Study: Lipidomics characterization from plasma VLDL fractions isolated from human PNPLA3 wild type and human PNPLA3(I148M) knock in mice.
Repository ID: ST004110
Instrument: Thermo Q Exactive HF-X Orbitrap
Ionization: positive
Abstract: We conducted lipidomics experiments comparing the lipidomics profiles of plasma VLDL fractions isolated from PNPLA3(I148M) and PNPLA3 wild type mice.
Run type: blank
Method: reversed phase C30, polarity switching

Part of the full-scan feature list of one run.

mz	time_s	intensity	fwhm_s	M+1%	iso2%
1936.548	1256	5.7e5	4	118	-
1869.507	1256	7.4e6	5	128	-
1868.507	1256	3.7e6	5	-	-
700.632	1256	1.4e6	6	-	-
705.586	1256	9.9e5	9	52	-
662.665	1259	6.6e5	62	-	-
1282.902	1260	6.6e5	5	88	80
851.681	1261	2.2e6	8	58	22
1943.526	1264	5.8e6	5	137	-
1942.526	1264	2.9e6	5	-	-
647.627	1270	1.4e6	101	-	-
900.803	1274	6.1e5	7	64	-
648.627	1276	6.4e5	37	-	-
874.787	1277	5.4e5	9	51	-
620.618	1277	5.1e5	38	-	-
618.638	1277	5.5e5	73	-	-
785.670	1279	1.3e6	6	-	-
786.680	1279	1.1e6	18	31	-
690.697	1280	5.8e5	73	-	-
617.635	1289	1.2e6	93	-	-
903.821	1290	8.1e5	12	-	-
587.588	1291	5.4e5	66	-	-
850.786	1296	5.3e5	14	-	-
902.818	1297	1.5e6	13	-	-
689.693	1299	9.9e5	90	-	-
876.802	1299	6.5e5	10	69	-
1284.918	1303	5.5e5	9	94	-
968.883	1306	7.7e5	209	-	-
676.660	1310	5.1e5	37	-	-
675.659	1314	1.3e6	77	-	-
645.666	1314	1.1e6	108	-	-
648.650	1319	5.3e5	26	-	-
1286.933	1320	7.5e5	18	104	-
717.725	1322	9.5e5	80	64	-
250.988	1323	1.3e6	548	-	-
213.160	1323	5.3e5	273	-	-
752.521	1328	6.0e5	291	-	-
673.697	1333	9.9e5	123	-	-
267.106	1337	8.0e6	386	-	-
311.045	1337	1.2e6	451	-	-
350.326	1337	1.1e6	1050	-	-
339.345	1337	7.1e5	235	-	-
801.818	1337	5.6e5	127	-	-
649.631	1339	7.0e5	110	-	-
745.755	1340	9.4e5	109	69	-
829.849	1340	5.1e5	132	-	-
701.728	1345	7.7e5	149	-	-
565.538	1345	6.4e5	260	-	-
638.627	1345	5.5e5	181	-	-
701.619	1346	4.0e7	9	48	-
685.624	1346	1.6e7	255	48	-
681.651	1346	1.4e7	211	46	9
683.609	1346	5.6e6	3	46	-
699.604	1346	5.2e6	3	41	-
984.878	1346	4.1e6	255	-	-
663.454	1346	3.8e6	4	44	-
665.599	1346	3.7e6	7	50	-
667.614	1346	3.4e6	214	45	-
338.341	1346	3.4e6	268	-	-
789.683	1346	2.8e6	215	61	-
438.379	1346	2.3e6	650	31	-
657.593	1346	2.2e6	247	46	-
666.659	1346	1.9e6	273	-	-
773.688	1346	1.8e6	262	-	-
745.656	1346	1.8e6	214	50	-
679.635	1346	1.7e6	3	48	-
352.321	1346	1.3e6	3	-	-
663.641	1346	1.2e6	4	-	-
751.518	1346	1.1e6	338	-	-
759.673	1346	1.1e6	140	-	-
336.326	1346	1.0e6	4	-	-
729.658	1346	9.9e5	254	47	-
718.647	1346	9.6e5	22	-	-
282.279	1346	9.3e5	17	-	-
717.613	1346	9.1e5	6	-	-
384.326	1346	8.9e5	24	-	-
493.473	1346	8.1e5	246	49	-
483.409	1346	7.8e5	117	-	-
747.523	1346	7.5e5	97	-	-
713.656	1346	6.6e5	182	-	-
408.368	1346	6.5e5	366	-	-
498.400	1346	6.4e5	81	-	-
723.514	1346	6.4e5	17	-	-
549.538	1346	6.1e5	190	-	-
639.583	1346	5.1e5	210	-	-
729.759	1347	6.8e5	126	-	-
694.690	1347	5.9e5	87	-	-
322.295	1348	2.6e6	781	-	-
305.268	1348	2.0e6	633	-	-
436.357	1348	1.0e6	364	-	-
593.569	1348	6.7e5	120	-	-
703.689	1349	8.8e5	77	51	-
349.295	1350	2.0e6	462	-	-
1289.952	1353	5.7e5	24	-	-
938.011	1354	8.3e5	198	-	-
731.722	1354	6.6e5	93	-	-
785.822	1356	5.6e5	137	-	-
909.979	1358	7.6e5	182	-	-
1288.948	1358	7.5e5	17	-	-
621.600	1358	7.2e5	133	-	-
733.724	1358	6.1e5	103	-	-
255.106	1360	9.5e5	273	-	-
875.756	1360	6.3e5	109	-	-
913.938	1364	5.4e5	84	-	-
677.661	1365	6.9e5	136	-	-
757.791	1365	6.0e5	109	58	-
705.693	1368	6.7e5	139	-	-
253.091	1369	7.5e6	392	-	-
422.341	1369	1.9e6	309	-	-
546.285	1369	5.7e5	216	-	-
333.300	1372	5.8e5	332	-	-
1183.187	1372	5.6e5	56	43	-
1290.962	1372	5.2e5	52	86	-
760.667	1374	1.2e6	343	-	-
773.787	1374	7.2e5	104	-	-
813.854	1374	5.1e5	150	-	-
774.692	1376	1.0e6	273	-	-
994.074	1376	8.8e5	179	-	-
393.320	1376	6.2e5	350	-	-
509.475	1377	6.0e5	183	-	-
254.094	1378	7.4e5	273	-	-
331.112	1388	5.7e5	236	-	-
1049.134	1389	8.5e5	182	-	-
231.109	1390	3.6e6	629	-	-
1126.120	1391	8.6e5	173	-	-
1044.030	1391	6.0e5	24	-	-
268.110	1394	8.9e5	256	-	-
1182.185	1397	5.7e5	136	-	-
1155.155	1398	6.6e5	185	-	-
941.969	1398	5.8e5	72	65	-
1068.078	1406	6.0e5	116	-	-
205.129	1410	1.3e6	259	-	-
1013.994	1411	5.9e5	177	88	-
213.196	1417	6.9e5	385	-	-
381.149	1419	5.3e5	23	-	-
227.114	1419	9.1e5	439	-	-
785.689	1420	7.0e5	191	-	-
423.345	1421	7.5e5	221	-	-
1012.015	1421	6.6e5	188	-	-
411.351	1421	5.6e5	301	-	-
1021.103	1423	8.9e5	195	-	-
1096.109	1423	5.8e5	187	-	-
226.180	1429	7.2e5	377	-	-
739.573	1433	7.9e5	108	-	-
236.187	1433	6.7e5	374	-	-
1041.050	1433	5.2e5	109	-	-
350.266	1433	5.8e5	134	-	-
285.131	1436	1.2e6	350	-	-
281.135	1437	7.1e5	293	-	-
279.106	1437	5.7e5	220	-	-
1022.106	1439	7.2e5	180	36	-
680.579	1440	6.1e5	166	-	-
380.337	1441	8.0e5	492	-	-
761.670	1446	6.4e5	268	-	-
1050.135	1449	6.1e5	185	48	-
215.079	1449	5.4e5	347	-	-
310.235	1450	8.7e5	302	-	-
228.196	1451	2.4e6	666	18	-
1099.092	1451	9.3e5	187	-	-
250.178	1452	1.2e6	402	-	-
1042.024	1452	1.1e6	167	-	-
757.693	1459	5.2e5	79	-	-
1100.093	1465	5.6e5	89	-	-
1084.073	1465	5.5e5	56	-	-
1077.162	1471	5.2e5	163	-	-
424.363	1475	1.0e6	625	-	-
1071.060	1475	1.0e6	193	-	-
408.308	1476	1.6e6	441	-	-
725.608	1477	2.5e6	382	-	-
703.631	1478	1.0e7	478	-	-
374.303	1478	7.4e5	349	-	-
1154.152	1478	6.7e5	184	-	-
814.715	1479	5.3e5	66	-	-
366.321	1479	3.0e6	564	-	-
394.348	1479	2.7e6	313	-	-
937.007	1479	1.3e6	203	-	-
705.639	1479	1.3e6	167	-	-
1043.028	1480	9.6e5	189	-	-
966.043	1482	9.2e5	195	-	-
304.249	1482	6.4e5	352	-	-
1127.124	1483	8.2e5	187	-	-
443.183	1483	5.8e5	136	-	-
227.212	1483	5.1e5	112	-	-
1040.047	1485	6.8e5	186	-	-
376.318	1485	7.9e5	329	-	-
724.605	1487	9.4e6	402	-	-
726.611	1487	5.5e5	101	-	-
227.100	1487	5.3e5	328	-	-
1098.088	1488	1.1e6	190	-	-
392.313	1488	5.8e5	271	-	-
395.350	1489	1.0e6	247	-	-
367.325	1489	7.3e5	329	-	-
406.329	1489	6.1e5	332	-	-
359.167	1490	5.3e5	49	-	-
454.374	1491	1.2e6	495	-	-
323.298	1492	5.5e5	350	-	-
723.601	1493	2.0e7	402	-	-
410.348	1493	2.2e6	550	-	-
965.039	1493	1.2e6	200	-	-
679.575	1493	1.2e6	162	-	-
293.233	1493	7.5e5	229	-	-
770.690	1493	6.4e5	165	-	-
537.506	1493	6.1e5	224	-	-
276.107	1493	5.2e5	257	-	-
985.884	1498	1.5e6	407	-	-
339.139	1498	6.7e5	128	-	-
908.975	1499	1.0e6	205	-	-
970.000	1499	5.5e5	132	-	-
1072.062	1499	5.8e5	70	-	-
474.390	1502	6.5e5	262	-	-
268.014	1504	6.5e5	36	-	-
245.124	1507	4.2e6	823	-	-
721.585	1507	1.9e6	414	-	-
993.071	1507	1.1e6	186	-	-
244.191	1509	7.5e5	332	-	-
722.589	1510	8.7e5	170	-	-
1070.056	1511	1.2e6	187	-	-
377.326	1512	8.6e5	413	-	-
517.256	1512	7.3e5	327	-	-
704.635	1513	4.5e6	442	-	-
1056.043	1514	5.3e5	181	-	-
271.151	1517	2.9e6	604	-	-
202.130	1517	1.9e6	286	-	-
263.125	1517	5.5e5	41	-	-
207.085	1517	5.4e5	9	-	-
303.117	1518	2.3e6	157	-	-
275.123	1518	7.7e5	133	-	-
253.141	1518	5.6e5	94	-	-
225.096	1518	7.1e6	158	10	-
327.250	1518	4.3e6	76	19	-
206.104	1518	1.5e6	10	-	-
355.281	1518	1.5e6	18	25	-
341.266	1518	5.6e5	77	-	-
239.111	1519	2.7e7	7	9	-
203.114	1519	7.5e6	9	7	-
209.101	1519	6.1e6	9	6	-
253.166	1519	4.8e6	7	14	-
273.167	1519	2.2e6	8	-	-
371.276	1519	1.8e6	9	-	-
208.119	1519	1.7e6	14	-	-
215.150	1519	1.3e6	10	-	-
253.127	1519	1.1e6	15	-	-
213.087	1519	9.2e5	6	-	-
231.145	1519	6.4e5	10	-	-
415.303	1519	6.4e5	9	-	-
443.334	1519	5.9e5	9	-	-
283.176	1519	5.8e5	14	-	-
240.108	1519	5.8e5	8	-	-
226.191	1519	5.7e5	14	-	-
277.140	1519	5.6e5	22	-	-
214.130	1519	5.3e5	13	-	-
297.122	1519	5.1e5	199	-	-
217.129	1520	2.0e7	8	8	3
201.135	1520	7.2e6	8	9	-
239.150	1520	5.6e6	7	11	-
213.134	1520	2.7e6	7	-	-
229.129	1520	2.1e6	8	-	-
255.085	1520	1.8e6	8	-	-
281.197	1520	1.4e6	9	-	-
255.156	1520	1.3e6	22	-	-
241.166	1520	1.3e6	12	-	-
301.161	1520	1.2e6	7	-	-
279.218	1520	1.1e6	16	-	-
311.144	1520	9.4e5	8	-	-
251.111	1520	9.4e5	28	-	-
269.172	1520	8.6e5	21	-	-
265.166	1520	8.4e5	9	-	-
221.101	1520	7.9e5	8	-	-
241.096	1520	7.4e5	10	-	-
289.161	1520	6.9e5	6	-	-
321.166	1520	6.1e5	10	-	-
270.156	1520	6.1e5	9	-	-
295.249	1520	6.0e5	8	-	-
235.119	1520	5.9e5	7	-	-
254.124	1520	5.8e5	11	-	-
361.232	1520	5.5e5	8	-	-
258.156	1520	5.2e5	11	-	-
225.135	1521	1.0e7	6	9	-
223.155	1521	4.8e6	10	15	-
205.145	1521	3.5e6	6	11	13
209.140	1521	3.4e6	9	-	-
226.951	1521	3.3e6	6	-	-
315.177	1521	3.1e6	7	13	-
331.172	1521	2.7e6	6	-	-
299.182	1521	2.5e6	10	-	-
223.118	1521	2.2e6	8	-	-
353.154	1521	2.1e6	7	-	-
227.150	1521	2.0e6	10	-	-
211.192	1521	2.0e6	12	-	-
267.218	1521	1.5e6	7	-	-
267.181	1521	1.5e6	10	-	-
279.254	1521	1.1e6	45	-	-
294.939	1521	1.0e6	6	-	-
399.308	1521	9.5e5	10	-	-
269.160	1521	9.2e5	8	-	-
249.171	1521	8.5e5	9	-	-
255.181	1521	7.9e5	16	-	-
313.161	1521	7.2e5	9	-	-
263.186	1521	7.2e5	12	-	-
277.238	1521	7.1e5	15	-	-
255.075	1521	7.0e5	8	-	-
243.181	1521	6.7e5	29	-	-
293.208	1521	6.7e5	19	-	-
317.157	1521	6.3e5	10	-	-
281.233	1521	6.1e5	14	-	-
269.197	1521	6.0e5	17	-	-
226.130	1521	6.0e5	10	-	-
268.177	1521	5.9e5	10	-	-
287.182	1521	5.8e5	6	-	-
295.956	1521	5.3e5	6	-	-
267.156	1521	5.3e5	8	-	-
266.197	1521	5.2e5	13	-	-
211.119	1522	8.0e6	6	10	-
237.171	1522	7.7e6	6	16	-
341.193	1522	4.7e6	6	14	-
207.160	1522	3.5e6	7	12	-
339.177	1522	3.4e6	7	10	-
325.161	1522	3.1e6	6	10	-
251.186	1522	2.4e6	8	15	-
345.188	1522	2.0e6	6	-	-
325.198	1522	1.7e6	9	-	-
337.160	1522	1.7e6	8	-	-
323.182	1522	1.7e6	7	-	-
253.202	1522	1.5e6	10	-	-
285.167	1522	1.4e6	10	-	-
367.170	1522	1.3e6	6	-	-
309.203	1522	1.2e6	10	-	-
323.145	1522	1.2e6	8	-	-
268.140	1522	1.2e6	6	-	-
329.193	1522	1.2e6	7	-	-
365.204	1522	1.1e6	6	-	-
313.198	1522	1.1e6	9	-	-
297.167	1522	9.6e5	8	-	-
367.208	1522	8.3e5	6	-	-
335.218	1522	8.0e5	9	-	-
265.202	1522	7.5e5	15	-	-
429.220	1522	7.5e5	5	-	-
282.156	1522	7.5e5	7	-	-
349.234	1522	7.1e5	9	-	-
252.182	1522	6.7e5	12	-	-
303.178	1522	6.6e5	8	-	-
362.926	1522	6.5e5	4	-	-
279.181	1522	6.4e5	10	-	-
355.208	1522	6.3e5	7	-	-
261.131	1522	6.2e5	18	-	-
413.226	1522	6.0e5	6	-	-
272.944	1522	5.3e5	4	-	-
439.204	1522	5.2e5	6	-	-
211.155	1523	4.7e7	5	10	-
223.192	1523	6.3e6	6	11	-
251.150	1523	2.9e6	8	10	10
353.193	1523	2.8e6	5	-	-
235.155	1523	2.4e6	6	14	-
311.182	1523	2.3e6	7	-	-
327.177	1523	2.2e6	5	-	-
281.172	1523	1.8e6	7	-	-
339.214	1523	1.6e6	7	-	-
337.234	1523	1.4e6	8	-	-
237.134	1523	1.3e6	9	-	-
227.186	1523	1.3e6	26	-	-
254.161	1523	1.3e6	7	-	-
215.114	1523	1.2e6	9	-	-
337.198	1523	1.0e6	7	23	-
351.177	1523	9.3e5	7	-	-
353.229	1523	9.2e5	11	-	-
363.225	1523	8.4e5	6	-	-
307.187	1523	8.0e5	9	-	-
212.152	1523	7.8e5	8	-	-
265.177	1523	7.5e5	9	-	-
455.235	1523	6.9e5	6	-	-
425.225	1523	6.4e5	5	-	-
295.224	1523	6.4e5	16	-	-
309.167	1523	6.4e5	8	-	-
441.220	1523	6.2e5	5	-	-
319.224	1523	6.1e5	13	-	-
288.922	1523	5.6e5	8	-	-
367.245	1523	5.6e5	12	-	-
453.220	1523	5.6e5	5	-	-
351.214	1523	5.5e5	7	-	-
382.183	1523	5.4e5	6	-	-
351.250	1523	5.4e5	11	-	-
354.187	1523	5.2e5	6	-	-
356.204	1523	5.1e5	6	-	-
221.140	1524	3.5e6	7	13	-
252.144	1524	3.2e6	5	9	-
207.124	1524	2.3e6	7	-	-
323.219	1524	1.7e6	9	-	-
365.241	1524	1.6e6	5	-	-
240.145	1524	1.5e6	8	-	-
345.276	1524	1.5e6	7	22	-
265.213	1524	1.3e6	8	-	-
295.187	1524	1.2e6	13	-	-
321.203	1524	1.1e6	8	-	-
362.151	1524	8.8e5	65	-	-
205.170	1524	8.3e5	10	-	-
283.187	1524	6.9e5	13	-	-
427.241	1524	6.9e5	6	-	-
257.160	1524	6.8e5	11	-	-
215.161	1524	6.5e5	15	-	-
249.154	1524	6.1e5	10	-	-
